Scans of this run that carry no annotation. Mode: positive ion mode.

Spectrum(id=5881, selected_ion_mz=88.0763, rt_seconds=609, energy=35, mz_values=np.array([88.0764, 72.0451, 71.0500, 70.0659, 70.0376]), intensity_values=np.array([999, 14, 7, 33, 23]))

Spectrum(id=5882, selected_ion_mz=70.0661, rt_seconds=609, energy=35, mz_values=np.array([70.0659, 68.0502, 53.0031]), intensity_values=np.array([999, 18, 6]))

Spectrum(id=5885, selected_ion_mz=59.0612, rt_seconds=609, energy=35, mz_values=np.array([59.0612, 59.0360, 58.0659]), intensity_values=np.array([999, 8, 8]))

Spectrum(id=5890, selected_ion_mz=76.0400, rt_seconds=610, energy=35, mz_values=np.array([76.0400, 72.3679, 69.4368, 69.3946, 66.6164, 66.6118, 66.5615, 61.5674, 59.1755, 56.1812]), intensity_values=np.array([999, 116, 137, 126, 122, 125, 148, 116, 115, 122]))

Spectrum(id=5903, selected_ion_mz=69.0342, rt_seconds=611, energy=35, mz_values=np.array([69.0343, 66.7406, 66.7094, 66.5363, 61.5850, 61.5790, 61.4835, 53.0031, 51.8400, 50.0408]), intensity_values=np.array([999, 61, 65, 79, 71, 62, 61, 232, 60, 62]))

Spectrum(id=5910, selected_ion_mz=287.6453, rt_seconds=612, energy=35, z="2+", mz_values=np.array([244.1657, 243.1339, 159.0766, 155.0815, 147.1129, 129.1026, 128.0709, 127.0870, 84.0814, 70.0659]), intensity_values=np.array([190, 533, 384, 205, 190, 252, 342, 372, 290, 999]))

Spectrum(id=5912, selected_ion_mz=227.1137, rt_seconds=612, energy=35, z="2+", mz_values=np.array([227.1139, 210.0876, 181.1089, 180.0772, 164.0822, 156.0771, 110.0718, 84.0815, 84.0451, 70.0660]), intensity_values=np.array([313, 527, 203, 124, 210, 896, 999, 150, 122, 177]))

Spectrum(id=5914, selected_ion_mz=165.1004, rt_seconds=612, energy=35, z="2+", mz_values=np.array([272.1722, 176.1228, 175.1193, 158.0926, 137.0918, 136.5899, 127.0872, 116.0712, 70.0659, 60.0565]), intensity_values=np.array([168, 50, 999, 98, 80, 542, 56, 103, 772, 86]))

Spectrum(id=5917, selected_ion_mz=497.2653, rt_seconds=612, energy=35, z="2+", mz_values=np.array([497.2658, 488.7539, 329.1940, 255.1454, 175.1195, 169.1087, 155.0819, 129.1025, 112.0875, 70.0659]), intensity_values=np.array([999, 209, 140, 176, 136, 131, 144, 111, 123, 646]))

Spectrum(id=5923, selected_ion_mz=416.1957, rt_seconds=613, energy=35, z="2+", mz_values=np.array([318.1299, 244.1660, 186.1240, 173.0559, 129.1026, 129.0663, 102.0556, 86.0607, 84.0815, 70.0659]), intensity_values=np.array([491, 283, 425, 304, 999, 297, 378, 276, 249, 271]))

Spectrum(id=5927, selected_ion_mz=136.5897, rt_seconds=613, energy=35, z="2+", mz_values=np.array([175.1193, 158.0928, 144.0661, 130.0978, 116.0711, 112.0875, 71.0693, 70.0659, 60.0565]), intensity_values=np.array([310, 95, 27, 79, 147, 30, 37, 999, 119]))

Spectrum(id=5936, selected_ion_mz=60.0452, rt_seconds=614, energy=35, mz_values=np.array([60.0452, 50.9449]), intensity_values=np.array([999, 33]))

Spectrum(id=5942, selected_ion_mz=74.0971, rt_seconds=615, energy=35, mz_values=np.array([74.0972, 71.9680, 63.7077, 56.0503, 54.8748]), intensity_values=np.array([999, 21, 20, 79, 20]))

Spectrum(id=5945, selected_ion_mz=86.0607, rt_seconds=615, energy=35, mz_values=np.array([86.0607, 70.0376, 69.0343, 68.0503]), intensity_values=np.array([402, 26, 999, 67]))

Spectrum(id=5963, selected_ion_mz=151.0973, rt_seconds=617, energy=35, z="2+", mz_values=np.array([205.8858, 151.0981, 147.1130, 130.0866, 129.1028, 123.0883, 122.5869, 84.0815, 70.0659, 61.3974]), intensity_values=np.array([72, 82, 353, 434, 112, 86, 463, 504, 999, 63]))

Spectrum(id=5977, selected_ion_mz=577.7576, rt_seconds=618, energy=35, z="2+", mz_values=np.array([798.3369, 628.2686, 514.2302, 513.7286, 244.0933, 229.1186, 217.0820, 171.0766, 101.0715, 86.0607]), intensity_values=np.array([385, 253, 277, 669, 345, 999, 526, 364, 264, 401]))

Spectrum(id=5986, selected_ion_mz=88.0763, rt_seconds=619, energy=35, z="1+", mz_values=np.array([88.0764, 70.0659, 68.9662]), intensity_values=np.array([999, 36, 6]))

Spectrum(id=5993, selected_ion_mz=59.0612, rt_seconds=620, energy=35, mz_values=np.array([59.0870, 59.0612, 59.0348]), intensity_values=np.array([6, 999, 6]))

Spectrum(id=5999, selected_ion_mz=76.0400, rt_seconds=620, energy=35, mz_values=np.array([76.0400, 72.9984, 69.3067, 66.5082, 66.5060, 66.2926, 64.0666, 56.9258, 55.2342]), intensity_values=np.array([999, 307, 429, 358, 270, 261, 254, 257, 289]))

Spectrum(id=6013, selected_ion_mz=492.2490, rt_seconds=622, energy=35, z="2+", mz_values=np.array([492.2496, 371.2045, 329.1937, 304.8732, 175.1193, 129.1025, 127.0870, 115.0871, 84.0815, 70.0659]), intensity_values=np.array([592, 134, 221, 89, 158, 460, 104, 87, 999, 404]))

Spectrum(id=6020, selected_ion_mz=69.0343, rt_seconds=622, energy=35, mz_values=np.array([69.0343, 61.0744, 58.6086, 56.9342, 53.0031, 52.8838]), intensity_values=np.array([999, 143, 139, 157, 245, 163]))

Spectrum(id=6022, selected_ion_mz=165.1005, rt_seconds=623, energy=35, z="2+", mz_values=np.array([272.1721, 175.1193, 158.0927, 137.0915, 136.5898, 127.0870, 120.0811, 116.0710, 70.0659, 60.0565]), intensity_values=np.array([160, 999, 94, 87, 482, 68, 80, 105, 735, 74]))

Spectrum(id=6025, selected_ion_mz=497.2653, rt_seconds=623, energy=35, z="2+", mz_values=np.array([497.2651, 329.1927, 304.8671, 255.1450, 202.6897, 197.1035, 169.1087, 129.1024, 86.0607, 70.0659]), intensity_values=np.array([999, 124, 206, 149, 152, 126, 129, 175, 122, 545]))

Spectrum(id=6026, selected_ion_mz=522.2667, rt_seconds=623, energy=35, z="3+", mz_values=np.array([697.8431, 695.8627, 625.8167, 171.0766, 163.0603, 147.0766, 145.0498, 143.1181, 129.1024, 127.0393]), intensity_values=np.array([566, 619, 579, 543, 572, 969, 802, 999, 560, 809]))

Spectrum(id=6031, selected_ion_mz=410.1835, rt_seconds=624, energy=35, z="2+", mz_values=np.array([329.1588, 304.8772, 203.9956, 159.0766, 147.0765, 129.1024, 86.0607, 84.0814, 74.0607, 70.0660]), intensity_values=np.array([332, 500, 354, 391, 511, 423, 459, 673, 329, 999]))

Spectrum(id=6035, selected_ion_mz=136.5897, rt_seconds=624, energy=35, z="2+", mz_values=np.array([175.1193, 158.0924, 144.0657, 130.0978, 116.0710, 112.0873, 71.0692, 70.0659, 69.4012, 60.0565]), intensity_values=np.array([337, 72, 28, 67, 142, 51, 34, 999, 21, 121]))

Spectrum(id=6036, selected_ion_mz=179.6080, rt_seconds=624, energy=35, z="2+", mz_values=np.array([304.8701, 204.1349, 203.4794, 162.0765, 151.0973, 129.1026, 107.0710, 89.0604, 84.0815, 70.0659]), intensity_values=np.array([680, 516, 550, 833, 791, 759, 551, 685, 479, 999]))

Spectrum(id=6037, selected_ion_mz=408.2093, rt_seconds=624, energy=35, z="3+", mz_values=np.array([408.2093, 390.1993, 372.1884, 304.8710, 300.1675, 288.1668, 246.1564, 187.1082, 175.1193, 127.0871]), intensity_values=np.array([999, 153, 254, 93, 104, 160, 248, 93, 396, 99]))

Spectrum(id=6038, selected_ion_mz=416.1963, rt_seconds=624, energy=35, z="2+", mz_values=np.array([416.1956, 318.1308, 286.1519, 244.1664, 186.1242, 173.0561, 129.1026, 102.0557, 84.0815, 70.0659]), intensity_values=np.array([327, 249, 517, 505, 379, 269, 999, 390, 524, 756]))

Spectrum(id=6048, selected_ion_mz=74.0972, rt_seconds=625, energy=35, mz_values=np.array([74.0972, 72.2634, 69.3638, 69.1597, 66.5148, 66.5088, 63.9580, 59.1318, 56.0504, 51.0604]), intensity_values=np.array([999, 24, 30, 21, 29, 24, 21, 25, 62, 24]))

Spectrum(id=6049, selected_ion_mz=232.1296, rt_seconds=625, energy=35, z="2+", mz_values=np.array([232.1304, 215.1396, 215.1033, 198.0766, 147.0768, 130.0502, 129.1026, 84.0815, 84.0451, 70.0660]), intensity_values=np.array([236, 252, 475, 722, 687, 999, 360, 762, 270, 356]))

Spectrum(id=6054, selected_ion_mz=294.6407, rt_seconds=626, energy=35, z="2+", mz_values=np.array([347.1684, 290.1461, 231.1130, 230.6115, 175.1192, 129.0660, 101.0716, 86.0607, 84.0815, 70.0660]), intensity_values=np.array([500, 302, 260, 911, 626, 190, 535, 999, 338, 402]))

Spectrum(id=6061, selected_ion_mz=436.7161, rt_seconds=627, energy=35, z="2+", mz_values=np.array([501.2063, 436.7144, 244.1662, 169.0974, 149.0236, 129.1027, 127.0870, 84.0815, 72.0817, 70.0659]), intensity_values=np.array([173, 476, 169, 276, 295, 369, 267, 339, 163, 999]))

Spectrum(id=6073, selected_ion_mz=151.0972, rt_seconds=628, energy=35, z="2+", mz_values=np.array([202.9843, 151.0982, 147.1130, 130.0867, 122.5869, 90.4642, 84.0815, 78.8042, 75.4159, 70.0660]), intensity_values=np.array([633, 276, 354, 357, 359, 196, 545, 215, 224, 999]))

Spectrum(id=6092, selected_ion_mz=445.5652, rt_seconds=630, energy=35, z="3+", mz_values=np.array([591.3102, 590.8080, 555.2901, 314.1098, 212.0953, 155.0818, 152.0570, 129.1026, 127.0868, 104.0712]), intensity_values=np.array([467, 655, 252, 467, 436, 414, 554, 403, 799, 999]))

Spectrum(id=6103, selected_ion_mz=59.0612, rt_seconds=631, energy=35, mz_values=np.array([59.0612, 59.0353, 58.0660]), intensity_values=np.array([999, 8, 6]))

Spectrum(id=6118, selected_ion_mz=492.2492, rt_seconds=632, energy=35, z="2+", mz_values=np.array([855.3927, 669.3331, 492.2493, 484.2386, 329.1936, 255.1451, 175.1193, 129.1025, 84.0814, 70.0659]), intensity_values=np.array([105, 119, 763, 78, 184, 138, 119, 386, 999, 266]))

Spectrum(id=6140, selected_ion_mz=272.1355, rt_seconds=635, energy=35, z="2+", mz_values=np.array([272.1355, 255.1455, 255.1090, 213.0872, 195.0768, 175.1192, 158.0927, 153.0662, 116.0709, 70.0659]), intensity_values=np.array([999, 83, 124, 612, 514, 501, 74, 94, 78, 258]))

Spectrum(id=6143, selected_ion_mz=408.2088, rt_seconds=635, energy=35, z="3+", mz_values=np.array([408.2095, 390.1983, 372.1883, 288.1668, 246.1562, 232.1410, 175.1194, 155.0819, 129.1025, 127.0869]), intensity_values=np.array([999, 146, 209, 160, 207, 187, 387, 224, 157, 209]))

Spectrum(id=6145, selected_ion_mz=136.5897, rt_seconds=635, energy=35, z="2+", mz_values=np.array([205.8898, 175.1192, 158.0927, 130.0981, 116.0710, 91.0547, 70.0659, 69.1334, 63.7886, 60.0564]), intensity_values=np.array([68, 352, 72, 97, 159, 61, 999, 50, 47, 95]))

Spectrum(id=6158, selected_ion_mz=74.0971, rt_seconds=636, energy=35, mz_values=np.array([74.0972, 69.6986, 66.7501, 66.0205, 61.6228, 61.4126, 56.9108, 56.8634, 56.8571, 56.0503]), intensity_values=np.array([999, 21, 20, 19, 21, 19, 21, 22, 22, 56]))

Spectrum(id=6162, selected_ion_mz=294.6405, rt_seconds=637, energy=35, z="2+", mz_values=np.array([347.1674, 304.8657, 230.6116, 175.1192, 132.0656, 101.0715, 86.0607, 84.0814, 70.0659, 68.0503]), intensity_values=np.array([581, 216, 773, 573, 399, 443, 999, 288, 388, 218]))

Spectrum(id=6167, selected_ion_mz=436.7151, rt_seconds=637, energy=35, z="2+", mz_values=np.array([629.2634, 501.2055, 436.7146, 372.2244, 244.1653, 149.0235, 129.1024, 127.0868, 84.0814, 70.0659]), intensity_values=np.array([154, 235, 505, 187, 162, 177, 318, 190, 386, 999]))

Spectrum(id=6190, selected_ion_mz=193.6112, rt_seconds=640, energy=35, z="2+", mz_values=np.array([329.1930, 232.1407, 215.1142, 165.1004, 147.0806, 135.0443, 127.0869, 123.0114, 72.0815, 70.0659]), intensity_values=np.array([221, 525, 126, 508, 102, 161, 108, 517, 999, 686]))

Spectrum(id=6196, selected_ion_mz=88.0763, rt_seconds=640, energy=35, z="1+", mz_values=np.array([88.0763, 72.0451, 70.0658, 64.0343]), intensity_values=np.array([999, 10, 37, 6]))

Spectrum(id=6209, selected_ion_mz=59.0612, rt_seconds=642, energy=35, mz_values=np.array([59.0612, 59.0351]), intensity_values=np.array([999, 5]))

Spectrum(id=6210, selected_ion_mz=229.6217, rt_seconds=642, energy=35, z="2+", mz_values=np.array([329.1924, 272.1721, 221.1086, 175.1191, 165.1008, 136.5898, 130.0502, 96.0451, 84.0451, 70.0659]), intensity_values=np.array([262, 476, 391, 679, 289, 596, 318, 325, 429, 999]))

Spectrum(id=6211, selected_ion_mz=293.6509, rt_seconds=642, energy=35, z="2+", mz_values=np.array([455.2358, 427.2415, 384.1998, 304.8628, 203.6284, 197.1037, 175.1196, 132.0658, 86.0608, 70.0660]), intensity_values=np.array([124, 438, 122, 137, 198, 353, 191, 999, 630, 303]))

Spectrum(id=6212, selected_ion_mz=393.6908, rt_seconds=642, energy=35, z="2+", mz_values=np.array([363.1950, 329.1937, 244.1662, 175.1194, 129.1026, 127.0872, 86.0608, 84.0815, 84.0452, 70.0659]), intensity_values=np.array([185, 530, 219, 376, 825, 248, 283, 483, 230, 999]))

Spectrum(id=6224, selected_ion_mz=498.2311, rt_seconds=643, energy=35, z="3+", mz_values=np.array([927.4695, 926.4706, 629.3075, 628.3051, 481.1544, 366.1275, 286.1519, 212.0955, 129.1026, 110.0717]), intensity_values=np.array([306, 715, 341, 905, 415, 307, 666, 411, 999, 859]))

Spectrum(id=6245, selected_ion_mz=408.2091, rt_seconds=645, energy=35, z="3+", mz_values=np.array([408.2092, 372.1882, 313.1391, 300.1672, 288.1668, 246.1563, 232.1407, 185.0924, 175.1195, 127.0870]), intensity_values=np.array([999, 111, 111, 76, 98, 146, 61, 173, 82, 79]))

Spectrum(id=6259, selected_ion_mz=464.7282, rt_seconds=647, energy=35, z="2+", mz_values=np.array([457.2898, 372.1958, 371.6961, 171.0766, 159.0767, 141.0660, 129.1026, 86.0607, 84.0814, 70.0658]), intensity_values=np.array([320, 280, 999, 202, 373, 302, 382, 510, 208, 575]))

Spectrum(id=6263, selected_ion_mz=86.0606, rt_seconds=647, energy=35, mz_values=np.array([86.0607, 69.0343, 68.0503, 56.9177, 53.0030]), intensity_values=np.array([838, 999, 91, 33, 48]))

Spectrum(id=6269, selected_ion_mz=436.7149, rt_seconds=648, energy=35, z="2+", mz_values=np.array([501.2030, 436.7155, 372.2249, 329.1571, 304.8724, 244.1652, 149.0238, 129.1026, 84.0814, 70.0659]), intensity_values=np.array([269, 583, 193, 191, 229, 245, 269, 419, 398, 999]))

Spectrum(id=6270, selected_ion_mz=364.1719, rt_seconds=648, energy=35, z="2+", mz_values=np.array([499.2260, 329.1572, 229.1181, 152.0569, 130.0865, 129.1027, 86.0608, 84.0815, 72.0815, 70.0659]), intensity_values=np.array([262, 154, 179, 443, 113, 252, 113, 231, 114, 999]))

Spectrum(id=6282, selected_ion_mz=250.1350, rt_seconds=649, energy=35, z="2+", mz_values=np.array([345.1888, 304.8694, 175.1192, 155.0811, 127.0870, 97.0289, 86.0608, 84.0814, 70.0659, 66.4400]), intensity_values=np.array([796, 151, 397, 136, 799, 194, 203, 328, 999, 149]))

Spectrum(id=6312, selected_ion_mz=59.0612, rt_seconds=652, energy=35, mz_values=np.array([59.0612]), intensity_values=np.array([999]))

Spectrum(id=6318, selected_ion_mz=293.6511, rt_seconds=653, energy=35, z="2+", mz_values=np.array([427.2405, 276.1443, 205.0819, 204.0329, 197.1036, 160.0608, 132.0658, 86.0607, 84.0814, 70.0659]), intensity_values=np.array([332, 163, 127, 138, 276, 363, 999, 462, 127, 226]))

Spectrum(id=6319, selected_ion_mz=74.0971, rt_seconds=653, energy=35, mz_values=np.array([74.0972, 69.2681, 69.1519, 66.4699, 66.3755, 63.7905, 61.2578, 58.9233, 56.0503, 53.5717]), intensity_values=np.array([999, 23, 20, 20, 21, 23, 29, 24, 63, 21]))

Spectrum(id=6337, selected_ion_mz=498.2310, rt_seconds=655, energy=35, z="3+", mz_values=np.array([927.4676, 926.4696, 629.3071, 628.3055, 318.1296, 294.1561, 186.1240, 129.1026, 129.0661, 110.0718]), intensity_values=np.array([320, 558, 346, 999, 264, 242, 427, 931, 194, 546]))

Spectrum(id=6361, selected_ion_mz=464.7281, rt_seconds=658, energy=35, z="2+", mz_values=np.array([742.3849, 457.2885, 372.1973, 371.6960, 329.1933, 187.0716, 159.0766, 141.0660, 129.1025, 86.0607]), intensity_values=np.array([160, 351, 409, 999, 210, 172, 348, 333, 178, 484]))

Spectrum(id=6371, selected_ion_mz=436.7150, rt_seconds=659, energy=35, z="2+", mz_values=np.array([501.2066, 436.7154, 372.2232, 350.6901, 244.1656, 149.0239, 129.1026, 100.0761, 84.0815, 70.0659]), intensity_values=np.array([305, 647, 209, 171, 277, 250, 270, 169, 352, 999]))

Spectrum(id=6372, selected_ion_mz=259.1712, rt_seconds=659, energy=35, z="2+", mz_values=np.array([304.8749, 241.1186, 223.1082, 195.1135, 147.1129, 130.0867, 129.1025, 129.0187, 86.0972, 84.0815]), intensity_values=np.array([120, 269, 175, 117, 160, 128, 376, 156, 121, 999]))

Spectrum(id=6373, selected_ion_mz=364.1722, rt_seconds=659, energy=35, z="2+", mz_values=np.array([499.2273, 329.1579, 304.8663, 229.1188, 202.8620, 152.0573, 129.1027, 86.0608, 84.0816, 70.0659]), intensity_values=np.array([315, 116, 262, 185, 225, 195, 267, 113, 213, 999]))

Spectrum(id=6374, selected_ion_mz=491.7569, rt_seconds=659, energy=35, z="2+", mz_values=np.array([668.3492, 491.7571, 483.2449, 329.1938, 169.0973, 129.1025, 127.0870, 115.0871, 84.0815, 70.0659]), intensity_values=np.array([107, 426, 84, 91, 82, 501, 110, 85, 999, 293]))

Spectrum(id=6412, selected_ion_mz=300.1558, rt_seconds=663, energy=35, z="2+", mz_values=np.array([502.2508, 329.1940, 226.1555, 180.1020, 136.0623, 129.1025, 110.0718, 84.0813, 84.0451, 70.0659]), intensity_values=np.array([122, 85, 128, 71, 76, 466, 88, 214, 101, 999]))

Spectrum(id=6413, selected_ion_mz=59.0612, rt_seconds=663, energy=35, mz_values=np.array([59.0612]), intensity_values=np.array([999]))

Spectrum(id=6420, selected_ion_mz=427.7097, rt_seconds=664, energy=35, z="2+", mz_values=np.array([611.2529, 483.1945, 427.7107, 410.1661, 248.1130, 244.1665, 136.0621, 129.1025, 84.0815, 70.0659]), intensity_values=np.array([197, 226, 506, 224, 729, 235, 999, 306, 315, 791]))

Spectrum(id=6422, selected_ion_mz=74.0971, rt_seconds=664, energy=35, mz_values=np.array([74.0972, 69.3934, 69.3787, 67.0444, 61.4571, 59.1153, 56.0502, 53.5286, 52.8728, 50.9985]), intensity_values=np.array([999, 19, 21, 18, 21, 19, 46, 19, 25, 21]))

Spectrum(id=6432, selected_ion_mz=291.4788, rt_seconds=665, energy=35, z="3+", mz_values=np.array([304.8742, 205.0253, 175.1198, 159.0767, 147.1132, 130.0865, 129.1026, 116.0711, 84.0814, 70.0659]), intensity_values=np.array([475, 253, 292, 234, 261, 267, 860, 575, 703, 999]))

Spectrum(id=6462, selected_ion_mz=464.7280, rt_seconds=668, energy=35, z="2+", mz_values=np.array([457.2885, 372.1975, 371.6961, 329.1935, 187.0715, 159.0767, 143.0817, 141.0661, 129.1025, 86.0607]), intensity_values=np.array([469, 396, 999, 225, 236, 398, 189, 318, 218, 571]))

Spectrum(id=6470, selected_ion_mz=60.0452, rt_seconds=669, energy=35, mz_values=np.array([60.0816, 60.0646, 60.0565, 60.0452, 59.0868, 59.0612, 59.0107]), intensity_values=np.array([23, 41, 62, 134, 7, 999, 7]))

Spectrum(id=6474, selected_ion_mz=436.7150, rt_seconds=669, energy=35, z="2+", mz_values=np.array([501.2068, 436.7156, 372.2251, 350.6911, 329.1578, 244.1658, 149.0236, 129.1027, 84.0815, 70.0659]), intensity_values=np.array([320, 593, 198, 281, 186, 264, 170, 274, 312, 999]))

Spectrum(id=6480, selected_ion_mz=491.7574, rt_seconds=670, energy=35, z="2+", mz_values=np.array([854.4142, 668.3500, 491.7574, 483.2452, 255.1452, 226.1183, 129.1026, 115.0872, 84.0815, 70.0659]), intensity_values=np.array([128, 114, 599, 80, 79, 88, 378, 76, 999, 260]))

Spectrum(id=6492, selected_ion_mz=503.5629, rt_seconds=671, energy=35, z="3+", mz_values=np.array([943.4669, 942.4644, 719.3224, 644.3000, 626.2913, 310.1141, 304.8722, 129.1028, 129.0664, 110.0717]), intensity_values=np.array([361, 999, 424, 646, 378, 314, 351, 806, 341, 927]))

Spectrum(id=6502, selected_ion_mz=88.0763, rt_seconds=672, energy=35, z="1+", mz_values=np.array([88.0764, 72.0452, 70.0660, 63.8996]), intensity_values=np.array([999, 17, 38, 6]))

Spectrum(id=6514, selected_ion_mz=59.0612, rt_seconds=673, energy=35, mz_values=np.array([59.0878, 59.0864, 59.0612, 59.0354]), intensity_values=np.array([6, 6, 999, 8]))

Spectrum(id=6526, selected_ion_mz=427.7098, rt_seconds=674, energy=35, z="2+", mz_values=np.array([611.2509, 483.1949, 427.7103, 244.1660, 225.0872, 175.1195, 136.0622, 129.1026, 84.0815, 70.0659]), intensity_values=np.array([230, 365, 911, 292, 253, 224, 471, 392, 397, 999]))

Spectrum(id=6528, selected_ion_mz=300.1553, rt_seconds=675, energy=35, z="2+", mz_values=np.array([304.8688, 266.9241, 226.1556, 208.0679, 175.1189, 129.1024, 84.0816, 84.0450, 70.0659, 66.4131]), intensity_values=np.array([183, 96, 173, 99, 124, 475, 330, 119, 999, 104]))

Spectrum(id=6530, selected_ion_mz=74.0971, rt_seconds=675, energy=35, mz_values=np.array([74.0972, 69.9071, 67.0471, 65.0347, 59.0534, 59.0264, 56.8565, 56.0503, 52.8549]), intensity_values=np.array([999, 18, 19, 21, 19, 21, 27, 50, 22]))

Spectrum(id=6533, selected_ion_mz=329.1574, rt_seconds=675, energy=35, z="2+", mz_values=np.array([329.1573, 312.1312, 270.1089, 195.0768, 175.1191, 158.0926, 129.0186, 115.0869, 84.0815, 70.0659]), intensity_values=np.array([999, 111, 152, 266, 264, 190, 166, 96, 123, 371]))

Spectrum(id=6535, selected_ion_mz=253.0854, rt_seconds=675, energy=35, mz_values=np.array([241.0742, 234.0976, 216.0870, 129.1024, 119.8646, 102.0554, 95.9098, 84.0815, 70.0659]), intensity_values=np.array([360, 999, 719, 408, 365, 583, 375, 744, 833]))

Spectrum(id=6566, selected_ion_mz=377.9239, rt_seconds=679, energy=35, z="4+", mz_values=np.array([942.4631, 644.2980, 626.2895, 185.0815, 159.0769, 148.0607, 141.0662, 129.1026, 129.0183, 110.0718]), intensity_values=np.array([266, 564, 350, 888, 378, 289, 357, 999, 449, 729]))

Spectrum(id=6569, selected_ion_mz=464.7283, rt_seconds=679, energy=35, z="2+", mz_values=np.array([457.2884, 372.1974, 371.6960, 329.1932, 187.0717, 159.0767, 141.0660, 129.1026, 86.0607, 70.0659]), intensity_values=np.array([416, 402, 999, 204, 215, 480, 345, 237, 566, 202]))

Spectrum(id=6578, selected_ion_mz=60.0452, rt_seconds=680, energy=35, mz_values=np.array([60.0816, 60.0646, 60.0565, 60.0453, 59.0612]), intensity_values=np.array([15, 31, 57, 127, 999]))

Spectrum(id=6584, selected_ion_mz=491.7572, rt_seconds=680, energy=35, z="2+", mz_values=np.array([854.4149, 668.3474, 491.7572, 483.2465, 255.1451, 175.1195, 129.1025, 115.0872, 84.0815, 70.0659]), intensity_values=np.array([155, 109, 513, 121, 73, 76, 435, 88, 999, 237]))

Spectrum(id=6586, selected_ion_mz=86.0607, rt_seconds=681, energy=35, mz_values=np.array([86.0607, 69.0343, 68.0503, 65.0544]), intensity_values=np.array([999, 504, 54, 44]))

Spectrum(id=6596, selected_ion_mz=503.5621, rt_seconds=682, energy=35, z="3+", mz_values=np.array([943.4645, 942.4617, 719.8214, 644.3010, 626.2895, 299.0623, 171.0767, 129.1027, 129.0661, 110.0718]), intensity_values=np.array([426, 497, 318, 348, 449, 445, 380, 739, 374, 999]))

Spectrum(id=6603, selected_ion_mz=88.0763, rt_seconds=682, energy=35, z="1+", mz_values=np.array([88.0763, 72.0452, 70.0660, 52.0509]), intensity_values=np.array([999, 14, 48, 5]))

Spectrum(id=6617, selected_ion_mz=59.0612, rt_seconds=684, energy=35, mz_values=np.array([59.0865, 59.0612, 59.0350, 58.0659]), intensity_values=np.array([11, 999, 11, 6]))

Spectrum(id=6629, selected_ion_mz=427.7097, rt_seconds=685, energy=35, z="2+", mz_values=np.array([611.2543, 483.1951, 427.7101, 411.2108, 372.2246, 244.1659, 155.0454, 129.1026, 84.0815, 70.0659]), intensity_values=np.array([252, 509, 999, 161, 274, 223, 171, 270, 297, 891]))

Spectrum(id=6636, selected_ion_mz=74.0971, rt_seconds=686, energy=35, mz_values=np.array([74.0972, 71.9611, 66.2077, 66.1991, 66.1604, 63.6005, 61.1381, 61.1026, 61.0691, 56.0504]), intensity_values=np.array([999, 19, 21, 21, 26, 18, 18, 18, 22, 40]))

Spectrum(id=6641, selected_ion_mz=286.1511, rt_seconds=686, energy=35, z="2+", mz_values=np.array([286.1512, 269.1249, 251.1142, 227.1027, 226.1195, 209.0924, 208.1081, 181.0973, 139.0505, 70.0658]), intensity_values=np.array([999, 132, 46, 559, 79, 216, 53, 309, 36, 38]))

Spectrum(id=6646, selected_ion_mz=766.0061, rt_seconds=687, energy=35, mz_values=np.array([764.4070, 737.3997, 689.3824, 672.8724, 573.3159, 572.8138, 561.2891, 523.2816, 470.1905, 466.7397]), intensity_values=np.array([570, 853, 664, 461, 703, 999, 703, 803, 878, 612]))

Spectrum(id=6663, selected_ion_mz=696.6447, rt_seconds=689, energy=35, mz_values=np.array([689.3847, 673.3741, 672.8718, 622.8498, 573.3169, 572.8159, 561.2900, 523.7836, 523.2819, 466.7394]), intensity_values=np.array([409, 441, 839, 564, 999, 982, 741, 734, 973, 434]))

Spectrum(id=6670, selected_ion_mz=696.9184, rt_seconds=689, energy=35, mz_values=np.array([689.3886, 672.8739, 622.8511, 622.3541, 573.3163, 572.8163, 561.2896, 523.7827, 523.2819, 470.1897]), intensity_values=np.array([254, 242, 316, 391, 653, 999, 487, 323, 495, 296]))

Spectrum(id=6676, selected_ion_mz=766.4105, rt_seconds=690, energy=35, mz_values=np.array([740.2789, 739.3990, 689.3795, 672.8697, 622.3467, 573.3160, 572.8125, 561.2869, 470.1884, 466.7357]), intensity_values=np.array([535, 559, 539, 640, 564, 974, 889, 999, 971, 488]))

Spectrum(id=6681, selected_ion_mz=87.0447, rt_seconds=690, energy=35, mz_values=np.array([87.0447, 70.0659, 69.0343]), intensity_values=np.array([557, 999, 492]))

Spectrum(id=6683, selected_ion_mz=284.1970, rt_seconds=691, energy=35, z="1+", mz_values=np.array([239.1395, 238.0202, 232.1578, 204.9524, 195.1493, 193.1341, 192.0328, 146.1844, 146.0272, 98.9846]), intensity_values=np.array([999, 515, 331, 644, 330, 685, 417, 309, 783, 440]))

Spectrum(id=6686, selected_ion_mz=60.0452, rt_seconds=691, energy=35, mz_values=np.array([60.0817, 60.0646, 60.0565, 60.0452, 59.0612]), intensity_values=np.array([18, 35, 53, 133, 999]))

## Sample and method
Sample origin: Bacteroides fragilis
Acquired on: Thermo Q-Exactive HF
Study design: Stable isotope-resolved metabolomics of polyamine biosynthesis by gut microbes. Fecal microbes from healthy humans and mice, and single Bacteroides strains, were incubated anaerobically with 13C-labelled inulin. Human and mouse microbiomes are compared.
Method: HILIC-HRMS
Treatment: 13C-labelled inulin tracer
Material: microbial cells
Time: 24 h
Strain: ATCC 25285
Title: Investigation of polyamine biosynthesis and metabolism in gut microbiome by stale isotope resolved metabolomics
